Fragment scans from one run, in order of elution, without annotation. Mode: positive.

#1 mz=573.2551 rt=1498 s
271.1140|0.04
272.1130|0.02
343.1349|0.50
344.1451|0.11
457.2036|0.03
501.2348|0.11
502.2358|0.03
503.2392|0.02
573.2545|1.00

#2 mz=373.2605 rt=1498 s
105.0696|0.70
106.0705|0.20
107.0874|0.46
119.0807|0.34
121.0630|0.43
123.0514|0.61
123.0789|0.30
133.0609|0.69
133.1226|0.23
136.0638|1.00
137.0576|0.41
145.1025|0.20
147.0839|0.60
170.1066|0.27
172.1161|0.22
174.9648|0.46
189.0867|0.60
212.1225|0.23

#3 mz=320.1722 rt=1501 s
100.0497|1.00
101.0517|0.49
109.0632|0.09
110.0927|0.13
112.9695|0.08
143.0886|0.04
144.9141|0.16
165.0704|0.15
202.9085|0.21
220.9147|0.14
224.8874|0.15
251.0910|0.06
278.1247|0.13

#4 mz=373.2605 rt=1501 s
105.0692|0.39
108.0432|1.00
109.0974|0.23
111.0808|0.20
118.0809|0.23
119.0836|0.57
123.0800|0.36
124.0867|0.44
133.0658|0.33
136.0587|0.70
140.0647|0.30
141.1272|0.37
142.0769|0.31
144.0841|0.28
190.9297|0.22
191.0511|0.42
208.0869|0.33
216.8471|0.47

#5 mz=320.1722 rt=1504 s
100.0517|0.57
100.0931|0.14
100.1119|0.08
109.8594|0.14
109.8989|0.05
110.9094|0.05
111.0766|0.07
119.0794|0.16
124.9364|0.12
124.9579|0.09
125.0634|0.23
136.0278|0.05
186.9068|1.00
202.9125|0.35
216.2607|0.20
225.9441|0.23
226.0209|0.05
245.9571|0.05

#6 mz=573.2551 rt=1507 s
138.0276|0.02
140.0424|0.02
253.1025|0.03
271.1153|0.06
306.0575|0.02
325.1219|0.03
326.1256|0.03
343.1395|0.37
344.1403|0.07
485.2124|0.03
501.2314|0.14
502.2454|0.03
573.2538|1.00

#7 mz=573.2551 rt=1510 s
140.0679|0.02
195.0623|0.01
271.1170|0.08
343.1386|0.21
344.1401|0.07
345.1428|0.06
381.7663|0.02
393.2053|0.01
413.1841|0.02
429.2094|0.01
439.1412|0.01
457.2231|0.01
485.1961|0.02
486.1854|0.03
501.2292|0.17
502.2412|0.03
529.2568|0.02
573.2565|1.00

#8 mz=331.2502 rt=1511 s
105.0693|0.68
107.0840|1.00
109.1026|0.22
111.0941|0.21
119.0906|0.30
121.0962|0.45
123.0868|0.22
131.0879|0.57
133.1177|0.22
142.0715|0.29
147.1111|0.43
147.1403|0.17
149.0958|0.29
159.0995|0.34
173.1271|0.20
178.8910|0.15
194.9657|0.17
214.8558|0.16

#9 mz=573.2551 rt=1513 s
138.0620|0.02
201.0920|0.02
225.0647|0.04
271.1163|0.08
272.1190|0.03
289.1344|0.02
325.1302|0.02
343.1382|0.35
344.1344|0.03
413.1728|0.04
499.0787|0.02
501.2351|0.21
502.0632|0.02
502.2356|0.04
503.2355|0.02
529.2158|0.02
573.2552|1.00

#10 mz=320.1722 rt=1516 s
100.0462|1.00
100.1341|0.05
109.0643|0.14
117.8815|0.06
125.0633|0.10
129.9066|0.09
140.9614|0.34
160.1077|0.09
178.9535|0.11
180.8567|0.05
184.8950|0.19
186.9038|0.07
202.9665|0.13
203.0680|0.05
215.8624|0.08
220.9252|0.07
222.1037|0.17
296.8214|0.05

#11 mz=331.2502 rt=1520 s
105.0700|1.00
107.0496|0.08
107.0847|0.28
109.0629|0.12
109.1040|0.31
111.0795|0.17
115.0749|0.08
117.0660|0.09
119.0859|0.10
121.1007|0.12
123.1152|0.13
131.0789|0.06
132.0816|0.07
133.0990|0.32
136.9316|0.05
137.0981|0.06
172.9371|0.05
214.8566|0.06

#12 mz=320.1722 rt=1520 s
100.0481|1.00
101.0503|0.33
101.8542|0.05
121.0624|0.15
122.9458|0.20
126.9443|0.13
130.0672|0.12
169.0240|0.24
169.1282|0.04
184.8951|0.08
184.9279|0.06
186.1374|0.06
198.9298|0.08
262.1394|0.27

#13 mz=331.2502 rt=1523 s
105.0697|1.00
106.0717|0.07
107.0507|0.10
107.0856|0.34
108.0873|0.13
109.1000|0.19
115.0527|0.13
119.0860|0.23
123.0837|0.21
129.0666|0.17
130.0709|0.13
131.0837|0.30
133.1010|0.20
135.1150|0.08
145.1030|0.12
147.1188|0.13
163.1145|0.11
317.7766|0.07

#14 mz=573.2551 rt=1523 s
114.0688|0.03
176.0872|0.02
271.1182|0.09
289.1238|0.04
343.1405|0.37
344.1431|0.14
389.0552|0.02
413.1784|0.02
485.2015|0.03
501.2344|0.17
502.2287|0.03
543.2191|0.02
573.2554|1.00

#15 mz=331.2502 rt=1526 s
100.0866|0.23
105.0714|0.95
106.0801|0.24
107.0881|0.82
109.0714|0.26
109.1021|0.84
111.0774|0.28
116.0564|0.52
119.0860|1.00
127.0539|0.28
129.0683|0.44
131.0910|0.64
145.1015|0.28
147.1205|0.35
151.1194|0.34
163.1057|0.30
172.0103|0.35
214.8556|0.25

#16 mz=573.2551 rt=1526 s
110.0313|0.02
174.1543|0.02
180.0707|0.04
253.1021|0.02
271.1183|0.11
317.1667|0.01
343.1377|0.31
344.1443|0.05
345.1453|0.02
485.1999|0.01
501.2322|0.20
501.3752|0.01
502.2491|0.07
502.3155|0.02
573.2537|1.00

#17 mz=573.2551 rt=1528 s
343.1369|0.31
344.1379|0.07
421.7944|0.01
429.1977|0.01
485.2012|0.02
501.2314|0.16
501.9266|0.02
502.2409|0.04
568.5747|0.02
573.2570|1.00

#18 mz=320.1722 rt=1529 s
100.0474|1.00
102.9976|0.09
103.0615|0.15
110.9739|0.23
111.0495|0.26
114.9955|0.11
115.9265|0.09
125.0598|0.56
125.1189|0.08
129.0170|0.32
132.0961|0.06
138.9634|0.77
138.9970|0.18
189.0640|0.06
202.9092|0.26
220.9226|0.19
234.0994|0.15
242.8632|0.33

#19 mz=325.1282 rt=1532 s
104.0565|0.58
105.9581|0.59
107.0846|1.00
128.9454|0.62
129.1012|0.07
132.0574|0.07
141.1697|0.06
172.9401|0.05
180.1401|0.17
202.9093|0.46
227.8727|0.28
228.9825|0.06
256.8439|0.08
263.8373|0.06
266.8478|0.06
286.0136|0.06
292.1937|0.11
298.8663|0.08

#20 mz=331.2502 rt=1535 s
105.0707|0.57
107.0853|1.00
109.0999|0.39
111.0821|0.23
119.0835|0.35
124.0809|0.18
129.0735|0.19
132.8672|0.23
133.1028|0.43
135.0819|0.16
144.0858|0.19
145.1090|0.31
147.1140|0.19
151.1487|0.16
152.8988|0.17
153.0674|0.17
164.8558|0.20
206.0897|0.31

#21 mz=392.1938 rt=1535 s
100.0468|1.00
101.0506|0.25
105.0788|0.26
118.9199|0.40
136.0583|0.22
154.0746|0.27
165.0122|0.15
166.0131|0.23
171.0255|0.35
171.1143|0.11
203.7694|0.05
234.8953|0.16
239.8123|0.31
271.0348|0.06
284.0034|0.06
288.8099|0.27
358.1895|0.09
358.2207|0.08

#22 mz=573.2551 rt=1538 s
239.0831|0.02
253.1028|0.03
271.1111|0.01
299.1315|0.01
325.1183|0.04
331.1472|0.03
341.1158|0.03
343.1367|0.23
344.1356|0.08
438.1647|0.01
501.2269|0.11
501.9127|0.01
502.2445|0.05
573.2543|1.00

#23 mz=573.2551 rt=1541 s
163.0761|0.02
167.0376|0.02
211.0952|0.02
223.0944|0.02
253.1043|0.02
271.1122|0.06
276.9361|0.03
279.8820|0.02
289.1340|0.02
325.1204|0.03
343.1381|0.36
344.1453|0.04
429.2017|0.03
454.1921|0.02
485.1956|0.03
501.2311|0.24
502.2269|0.04
573.2531|1.00

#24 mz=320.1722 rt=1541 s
100.0454|1.00
125.0618|0.09
164.1528|0.09
171.0569|0.06
202.9097|0.17
219.1085|0.16
314.0551|0.09

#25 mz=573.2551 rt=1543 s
100.0482|0.02
102.0489|0.03
139.0311|0.04
271.1151|0.07
325.1375|0.01
343.1412|0.34
343.2232|0.02
344.1345|0.03
429.2168|0.02
457.1928|0.03
486.2019|0.02
501.2350|0.23
501.3864|0.02
502.2417|0.07
503.2205|0.02
532.2383|0.02
573.2547|1.00

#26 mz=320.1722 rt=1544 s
100.0485|1.00
100.1057|0.06
101.0596|0.61
123.0467|0.08
123.0690|0.09
128.8705|0.11
135.8878|0.06
146.0610|0.08
148.9065|0.07
148.9392|0.09
150.8306|0.14
173.1422|0.06
174.9257|0.22
180.9199|0.24
182.1910|0.07
200.9396|0.15
206.9534|0.14
262.1721|0.07

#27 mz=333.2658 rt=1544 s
103.0501|0.34
105.0722|0.32
106.0735|0.16
107.0850|0.53
109.0670|0.27
109.1023|1.00
110.1061|0.15
117.0686|0.25
119.0854|0.21
121.1072|0.08
127.0506|0.29
127.0837|0.09
131.0822|0.55
131.1144|0.15
135.1132|0.27
156.9491|0.09
180.9255|0.12
241.8926|0.15

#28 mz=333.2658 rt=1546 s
105.0680|0.32
107.0846|1.00
109.1006|0.59
111.0769|0.16
117.0707|0.46
121.1021|0.61
131.0865|0.35
133.1014|0.28
135.1191|0.22
140.9577|0.18
145.0597|0.18
146.1021|0.30
147.1135|0.35
154.0764|0.20
159.1215|0.25
161.1353|0.22
201.1623|0.23
214.8559|0.29

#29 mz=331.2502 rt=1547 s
103.0454|0.09
105.0695|0.45
106.0727|0.09
107.0826|0.25
109.0609|0.08
109.1032|1.00
115.0504|0.10
119.0858|0.16
122.1036|0.20
123.1148|0.30
126.1048|0.09
129.0688|0.15
131.0856|0.50
133.1018|0.57
159.1122|0.10
195.1090|0.10
201.1075|0.12
218.1188|0.10

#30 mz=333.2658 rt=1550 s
101.0176|0.18
105.0676|0.30
106.0787|0.13
107.0917|0.15
109.1013|1.00
110.0711|0.21
111.0847|0.19
118.0724|0.46
119.0822|0.22
121.1025|0.85
123.0812|0.17
125.0835|0.19
131.0834|0.54
151.1439|0.34
159.9117|0.32
161.0560|0.14
191.0910|0.35
232.8750|0.30

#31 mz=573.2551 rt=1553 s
253.1090|0.02
271.1201|0.06
279.1466|0.02
289.1205|0.02
333.9424|0.02
343.1390|0.42
344.1423|0.09
413.1844|0.03
475.2191|0.02
488.1922|0.02
501.2301|0.17
573.2538|1.00

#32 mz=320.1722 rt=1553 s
100.0478|1.00
101.0448|0.10
109.0648|0.11
124.9943|0.09
125.0592|0.08
136.9312|0.07
155.0282|0.10
157.0997|0.17
179.9047|0.11
180.9171|0.12
188.9193|0.14
198.9270|0.09
202.8999|0.24
220.9230|0.10
244.8662|0.06
244.9012|0.07
258.8361|0.04

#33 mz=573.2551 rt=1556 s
140.0734|0.02
166.9167|0.03
253.1126|0.02
271.1143|0.07
272.1074|0.02
296.1489|0.02
325.0974|0.02
343.1334|0.41
344.1317|0.05
429.2061|0.02
439.0050|0.02
457.2090|0.02
485.2054|0.03
486.1936|0.02
501.2339|0.19
502.2358|0.10
503.2279|0.02
573.2553|1.00

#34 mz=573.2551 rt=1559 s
210.0831|0.03
271.1145|0.09
289.1325|0.02
325.1333|0.02
343.1389|0.44
344.1367|0.08
413.1636|0.03
485.1980|0.03
501.2324|0.15
502.2204|0.05
573.2569|1.00

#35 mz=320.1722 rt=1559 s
100.0482|0.80
100.1051|0.06
109.9824|1.00
110.0567|0.07
110.1121|0.06
124.9554|0.18
125.0514|0.33
128.8761|0.04
146.9373|0.05
147.0049|0.10
155.0788|0.17
174.8802|0.08
188.9271|0.07
190.7816|0.05
198.9208|0.06
203.8798|0.06
296.0913|0.06
305.2292|0.15

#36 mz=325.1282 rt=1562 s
107.0142|0.30
118.9216|1.00
119.0556|0.06
120.0866|0.08
123.0359|0.34
123.0786|0.06
124.9917|0.30
131.0834|0.11
138.9868|0.10
140.1074|0.05
149.9524|0.05
153.0662|0.22
160.0528|0.04
221.8680|0.26
226.8394|0.04
239.1438|0.16
271.1137|0.11
311.0636|0.04

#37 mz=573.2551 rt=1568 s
101.0482|0.02
117.0666|0.02
140.0720|0.03
153.0556|0.02
253.1070|0.02
272.1126|0.05
325.1181|0.02
343.1392|0.35
344.1424|0.09
345.0323|0.02
346.0144|0.02
346.1361|0.02
429.1994|0.02
457.2031|0.03
471.1324|0.03
501.2356|0.11
502.2273|0.02
573.2519|1.00

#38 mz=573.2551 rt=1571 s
140.0693|0.03
213.1053|0.02
252.0059|0.02
253.1227|0.02
271.1165|0.03
289.1409|0.02
343.1387|0.34
344.1399|0.08
345.1466|0.02
369.8032|0.02
394.8889|0.02
395.0727|0.05
485.1848|0.03
501.2309|0.16
503.2403|0.01
573.2535|1.00

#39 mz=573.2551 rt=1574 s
150.0238|0.01
169.0482|0.02
183.0546|0.02
254.1182|0.03
271.1166|0.03
343.1381|0.24
344.1449|0.05
357.0143|0.01
367.1005|0.01
413.1776|0.03
426.1555|0.01
429.1693|0.01
485.2059|0.01
501.2281|0.15
501.5627|0.02
502.2312|0.04
573.2558|1.00

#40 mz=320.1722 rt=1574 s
100.0480|1.00
107.0582|0.31
119.0811|0.33
129.0893|0.05
133.1020|0.18
141.0719|0.38
152.9484|0.10
161.8385|0.06
164.8278|0.26
164.8574|0.10
171.0694|0.07
198.9323|0.05
202.9079|0.25
234.9638|0.05
240.8732|0.08
258.7841|0.12
264.1723|0.05

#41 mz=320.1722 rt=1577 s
100.0478|1.00
109.9199|0.18
125.0571|0.28
129.0741|0.09
132.9616|0.18
140.0632|0.06
148.0966|0.42
150.8737|0.18
158.0107|0.40
159.9183|0.19
202.0042|0.13
215.8652|0.10
222.8789|0.17
226.8912|0.05
240.2538|0.05
244.8922|0.11
246.8692|0.10
255.1243|0.34

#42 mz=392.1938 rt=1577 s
100.0454|1.00
108.0888|0.25
112.9884|0.11
135.0810|0.20
135.1074|0.26
136.0607|0.06
173.1205|0.13
209.0851|0.15
216.9910|0.08
233.9389|0.14
258.8813|0.09
263.1117|0.19
290.1366|0.06
308.0133|0.22

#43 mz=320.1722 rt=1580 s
100.0081|0.25
100.0493|1.00
100.9901|0.53
101.0313|0.12
115.0484|0.07
115.0723|0.11
140.9182|0.22
141.9191|0.09
143.8475|0.07
147.0890|0.11
148.0894|0.17
148.9556|0.41
150.9162|0.19
157.9242|0.30
184.8919|0.07
196.8395|0.13
198.9267|0.39
202.9082|0.24

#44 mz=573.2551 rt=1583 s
129.0997|0.02
188.1534|0.04
253.1246|0.05
254.1058|0.04
271.1144|0.06
272.1097|0.03
325.1330|0.02
327.9860|0.05
343.1371|0.40
343.8068|0.02
344.1458|0.19
413.1840|0.03
438.2038|0.03
501.2322|0.23
501.7227|0.02
502.2406|0.03
502.7965|0.02
573.2534|1.00

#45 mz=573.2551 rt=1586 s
211.0500|0.03
271.1094|0.03
285.0749|0.04
305.1363|0.03
343.1385|0.52
344.1378|0.04
440.2368|0.03
441.2420|0.03
485.1982|0.03
501.2340|0.14
502.2371|0.05
517.2318|0.03
573.2531|1.00

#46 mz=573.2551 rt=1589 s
143.0659|0.06
271.1134|0.08
343.1402|0.55
344.1398|0.10
346.1352|0.03
429.2266|0.02
485.1975|0.05
501.2359|0.15
502.2332|0.03
573.2534|1.00

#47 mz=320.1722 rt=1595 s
100.0463|0.42
101.0636|0.56
102.9576|0.11
102.9795|0.06
125.0574|0.39
125.8657|0.19
130.0867|0.31
133.1013|0.15
135.1029|1.00
138.9607|0.25
171.0417|0.22
182.1964|0.07
184.8936|0.94
187.1500|0.47
192.0972|0.37
202.9018|0.11
221.0905|0.07
258.9303|0.15

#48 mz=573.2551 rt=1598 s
159.0630|0.01
170.0655|0.01
253.1100|0.03
271.1180|0.03
272.1171|0.02
325.1161|0.03
339.2173|0.01
343.1379|0.28
344.1448|0.03
344.2948|0.01
413.1876|0.03
501.2309|0.05
502.2309|0.06
573.2523|1.00

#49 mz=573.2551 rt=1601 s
197.0822|0.02
253.1125|0.03
256.0805|0.03
271.1161|0.04
312.9548|0.02
343.1362|0.41
344.1376|0.06
429.2088|0.04
430.2153|0.02
475.2026|0.02
485.1960|0.04
501.2292|0.14
502.2293|0.04
573.2531|1.00

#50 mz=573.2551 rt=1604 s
253.1017|0.03
271.1143|0.10
328.1580|0.02
343.1367|0.37
344.1425|0.10
344.7639|0.02
385.0305|0.02
429.2179|0.02
501.2259|0.13
502.1515|0.03
502.2353|0.04
529.0934|0.02
530.2083|0.02
573.2557|1.00

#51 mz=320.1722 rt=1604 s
100.0459|1.00
102.0485|0.19
105.0690|0.10
119.0854|0.39
123.0395|0.13
125.9193|0.21
130.9997|0.13
136.9355|0.47
137.0935|0.19
140.9053|0.16
144.9128|1.00
151.9643|0.23
153.0080|0.25
173.8567|0.19
184.9046|0.10
191.0502|0.11
202.9199|0.19
264.1535|0.11

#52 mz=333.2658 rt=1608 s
104.0640|0.42
105.0723|0.60
107.0888|0.60
109.0995|1.00
113.0992|0.32
114.9266|0.44
117.0706|0.23
119.0884|0.91
121.1009|0.92
123.1166|0.30
130.0787|0.23
131.0902|0.24
145.0982|0.75
148.9807|0.29
159.1216|0.48
172.0806|0.28
186.8318|0.26
214.8548|0.24

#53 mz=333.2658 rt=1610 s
105.0718|0.51
107.0883|0.55
109.1010|1.00
117.0700|0.18
119.0863|0.14
121.0985|0.48
121.1276|0.15
123.1209|0.17
128.0652|0.14
129.0149|0.20
131.0872|0.44
138.9651|0.18
145.1012|0.27
150.1412|0.20
157.0974|0.16
168.0909|0.15
214.8561|0.15
232.8714|0.17

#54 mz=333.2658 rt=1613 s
105.0690|0.56
107.0858|0.74
109.0624|0.20
109.1035|1.00
110.1053|0.10
117.0665|0.29
119.0837|0.50
121.0993|0.33
123.0757|0.14
123.1183|0.15
133.0956|0.09
135.1210|0.30
136.9345|0.07
137.0950|0.38
145.0972|0.11
155.0874|0.07
161.1314|0.09
274.8371|0.14

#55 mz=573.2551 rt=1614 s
240.0876|0.02
241.1106|0.05
241.8828|0.02
253.1027|0.06
264.1089|0.02
271.1144|0.04
272.1136|0.02
310.0102|0.02
315.1328|0.04
327.1437|0.02
343.1376|0.35
345.9872|0.02
377.2307|0.02
393.7751|0.02
499.1774|0.02
501.2323|0.09
502.2313|0.04
573.2548|1.00

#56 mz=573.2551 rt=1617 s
100.0495|0.04
204.1554|0.03
216.0737|0.03
271.1246|0.03
284.1222|0.05
289.1277|0.04
290.8300|0.02
322.9877|0.03
326.1175|0.03
341.1399|0.02
343.1361|0.42
344.1299|0.12
373.1703|0.04
475.2130|0.02
485.1960|0.02
501.2265|0.06
502.2367|0.03
573.2510|1.00

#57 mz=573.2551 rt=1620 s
152.0495|0.02
165.0564|0.02
187.0343|0.02
253.0991|0.04
271.1113|0.01
319.2130|0.02
339.9189|0.02
343.1400|0.30
344.1385|0.06
345.1343|0.02
382.8224|0.01
425.1482|0.01
457.2155|0.04
501.2416|0.08
502.2216|0.04
510.0619|0.01
530.2255|0.03
573.2521|1.00

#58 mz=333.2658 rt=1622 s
105.0710|0.60
106.0737|0.17
107.0871|0.80
108.0847|0.11
109.0650|0.17
109.1016|1.00
110.0722|0.07
110.1012|0.09
117.0690|0.16
119.0853|0.35
121.1006|0.64
131.0848|0.50
133.1048|0.09
135.1173|0.38
137.0928|0.08
143.0813|0.09
163.1129|0.07
181.0639|0.08

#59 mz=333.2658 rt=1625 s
105.0713|0.59
106.0781|0.10
107.0863|1.00
109.1022|0.68
111.0823|0.11
117.0705|0.20
119.0848|0.27
120.0868|0.12
121.1012|0.49
123.1137|0.11
131.0861|0.24
133.1008|0.40
135.1082|0.07
144.0926|0.11
145.1033|0.07
147.1129|0.12
148.1177|0.07
159.1135|0.10

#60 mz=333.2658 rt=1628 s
103.0535|0.10
105.0713|0.85
106.0731|0.11
107.0852|1.00
108.0893|0.16
109.1011|0.93
110.1043|0.13
117.0709|0.28
119.0854|0.28
121.1006|0.73
123.1165|0.09
131.0850|0.30
133.1088|0.14
135.1149|0.19
145.1045|0.29
146.1066|0.12
159.1129|0.09
161.1352|0.13

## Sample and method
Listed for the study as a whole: mouse, rat, dog, Homo sapiens
MS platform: 6530 QTOF
Material: liver microsomes
Time: 4 hours
Study: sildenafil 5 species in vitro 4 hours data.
